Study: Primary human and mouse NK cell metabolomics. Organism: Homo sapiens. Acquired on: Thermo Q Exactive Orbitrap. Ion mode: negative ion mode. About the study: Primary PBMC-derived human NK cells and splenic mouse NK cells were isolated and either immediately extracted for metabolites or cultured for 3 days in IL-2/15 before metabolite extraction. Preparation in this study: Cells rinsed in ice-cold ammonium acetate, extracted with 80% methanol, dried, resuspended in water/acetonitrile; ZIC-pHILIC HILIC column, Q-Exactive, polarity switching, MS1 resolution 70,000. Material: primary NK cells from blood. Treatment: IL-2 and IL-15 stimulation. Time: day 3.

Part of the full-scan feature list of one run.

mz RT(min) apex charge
194.913 13.60 1.4e4 -
168.056 13.60 9.9e3 -
250.035 13.60 8.4e3 -
240.887 13.60 7.0e3 -
316.846 13.60 6.7e3 -
318.846 13.60 6.1e3 -
74.992 13.66 8.3e4 -
237.870 13.66 5.2e4 -
336.866 13.66 1.9e4 -
256.889 13.66 1.2e4 -
355.096 13.66 8.5e3 -
116.923 13.72 2.1e4 -
166.045 13.72 1.5e4 -
156.907 13.72 1.0e4 -
215.054 13.72 7.9e3 -
256.914 13.72 7.2e3 -
263.925 13.72 6.4e3 -
112.934 13.72 6.0e3 -
118.940 13.77 3.3e4 -
231.914 13.77 1.9e4 -
580.255 13.77 1.1e4 -
258.890 13.77 1.0e4 -
125.899 13.77 9.6e3 -
173.976 13.77 8.3e3 -
372.874 13.77 8.0e3 -
395.979 13.83 1.3e4 -
156.953 13.83 1.0e4 -
253.085 13.83 6.9e3 -
191.954 13.83 6.4e3 -
207.101 13.83 6.2e3 -
221.117 13.83 5.9e3 -
238.890 13.89 6.6e4 -
215.046 13.89 3.1e4 -
260.872 13.89 2.0e4 -
76.990 13.89 1.5e4 -
158.924 13.89 1.1e4 -
282.854 13.89 1.0e4 -
360.886 13.89 9.5e3 -
264.926 13.89 8.7e3 -
251.946 13.89 7.0e3 -
202.071 13.89 6.6e3 -
314.884 13.94 3.3e4 -
238.947 13.94 2.5e4 -
142.961 13.94 1.4e4 -
134.912 13.94 8.9e3 -
154.958 14.00 6.5e4 -
254.918 14.00 5.5e4 -
305.993 14.00 1.4e4 -
371.964 14.00 1.2e4 -
329.923 14.00 8.9e3 -
250.946 14.06 5.9e4 -
176.940 14.06 4.4e4 -
138.940 14.06 2.0e4 -
192.975 14.06 5.7e3 -
90.970 14.12 1.6e5 -
172.969 14.12 4.0e4 -
184.936 14.12 3.2e4 -
116.948 14.12 7.9e3 -
278.880 14.12 7.0e3 -
376.858 14.18 2.1e4 -
232.935 14.18 1.9e4 -
139.936 14.18 1.1e4 -
116.078 14.18 7.9e3 -
180.032 14.18 7.1e3 -
225.933 14.18 6.8e3 -
224.929 14.18 6.8e3 -
297.151 14.18 6.0e3 -
206.045 14.23 6.2e4 -
282.904 14.23 1.2e4 -
141.965 14.23 1.2e4 -
227.914 14.23 8.2e3 -
239.948 14.23 7.7e3 -
166.064 14.23 7.4e3 -
166.060 14.29 1.6e4 -
116.932 14.29 1.5e4 -
346.875 14.35 2.0e4 -
354.877 14.35 1.4e4 -
105.934 14.35 1.2e4 -
168.959 14.35 8.8e3 -
477.926 14.35 7.7e3 -
297.045 14.35 7.5e3 -
150.054 14.35 5.7e3 -
156.941 14.40 1.1e5 -
140.964 14.40 9.4e4 -
276.900 14.40 1.9e4 -
234.931 14.40 1.1e4 -
158.974 14.40 1.0e4 -
370.890 14.40 8.5e3 -
111.936 14.40 8.1e3 -
153.090 14.40 7.5e3 -
127.038 14.40 7.0e3 -
280.880 14.40 6.2e3 -
164.034 14.40 6.2e3 -
304.919 14.46 1.6e4 -
411.956 14.46 1.1e4 -
344.851 14.46 1.1e4 -
240.887 14.46 7.4e3 -
194.951 14.52 3.0e4 -
272.017 14.52 2.5e4 -
116.923 14.52 1.7e4 -
